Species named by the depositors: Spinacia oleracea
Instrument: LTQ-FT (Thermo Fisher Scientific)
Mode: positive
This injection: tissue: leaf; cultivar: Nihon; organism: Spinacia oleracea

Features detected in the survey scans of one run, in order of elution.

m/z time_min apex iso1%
691.064 25.87 3.2e4 -
614.281 25.87 3.1e4 -
552.854 25.87 2.7e4 -
789.785 25.87 2.4e4 -
269.063 25.87 2.3e4 -
1078.476 25.87 2.3e4 115
921.409 25.87 2.0e4 -
502.594 25.87 1.8e4 -
425.277 25.87 1.7e4 -
394.901 25.87 1.2e4 -
368.575 25.87 1.2e4 -
502.604 25.87 1.0e4 -
345.536 25.87 8.1e3 -
537.095 25.90 3.0e4 25
1382.058 25.90 2.6e4 -
1105.658 25.90 2.4e4 -
921.391 25.90 2.3e4 -
394.889 25.90 2.2e4 -
502.583 25.90 2.1e4 -
394.895 25.90 2.1e4 -
460.702 25.90 2.1e4 -
1090.273 25.90 2.0e4 53
425.264 25.90 1.9e4 -
179.041 25.90 1.7e4 -
368.568 25.90 1.6e4 -
179.043 25.90 1.6e4 -
425.271 25.90 1.6e4 -
357.760 25.90 1.5e4 -
460.707 25.90 1.4e4 -
368.564 25.90 1.3e4 -
1073.142 25.90 1.2e4 66
1127.161 25.90 1.1e4 -
1059.228 25.90 9.8e3 -
345.529 25.90 8.8e3 -
269.799 25.90 7.9e3 -
361.092 25.93 2.7e4 -
502.576 25.93 2.6e4 -
425.258 25.93 2.4e4 -
394.884 25.93 2.3e4 -
460.695 25.93 2.1e4 -
368.559 25.93 1.6e4 -
536.635 25.93 1.4e4 -
357.755 25.93 1.3e4 -
614.291 25.93 1.2e4 -
1347.037 25.93 9.6e3 -
268.569 25.93 8.7e3 -
382.030 25.93 8.0e3 -
400.211 25.96 1.4e4 -
309.998 25.96 1.3e4 -
588.260 25.99 1.9e4 -
612.210 25.99 1.1e4 -
886.237 25.99 8.5e3 -
539.610 25.99 8.4e3 -
1133.507 26.02 1.1e4 -
1213.402 26.05 2.1e4 68
691.080 26.05 1.3e4 -
1105.693 26.05 1.1e4 -
552.865 26.05 1.1e4 -
381.036 26.05 1.1e4 -
847.230 26.05 8.6e3 -
769.146 26.08 1.4e4 -
308.001 26.08 1.2e4 -
266.233 26.08 9.0e3 -
338.641 26.08 9.0e3 -
523.109 26.16 2.4e4 -
249.206 26.16 9.3e3 -
309.998 26.19 1.0e4 -
350.117 26.22 2.7e4 -
809.397 26.22 1.2e4 -
308.001 26.22 1.0e4 -
783.163 26.22 9.3e3 -
460.695 26.25 9.4e3 -
551.854 26.25 8.5e3 -
850.365 26.31 1.7e4 -
368.552 26.31 8.4e3 -
551.353 26.34 1.1e4 -
1140.660 26.34 1.0e4 -
789.745 26.37 1.4e4 -
460.689 26.37 9.9e3 -
394.877 26.37 9.3e3 -
614.250 26.40 1.8e4 -
309.998 26.40 1.1e4 -
236.184 26.43 2.3e4 -
541.282 26.43 1.8e4 -
381.036 26.43 1.2e4 -
789.721 26.43 1.2e4 -
502.556 26.43 7.9e3 -
1414.653 26.46 1.7e4 76
1119.526 26.46 1.4e4 67
679.370 26.46 1.2e4 33
308.001 26.46 1.2e4 -
425.272 26.49 9.3e3 -
394.897 26.52 1.2e4 -
1382.057 26.52 1.2e4 -
394.244 26.52 1.2e4 -
502.593 26.52 1.1e4 -
781.294 26.52 9.6e3 -
610.212 26.52 8.7e3 -
691.047 26.55 2.2e4 -
394.892 26.55 1.5e4 -
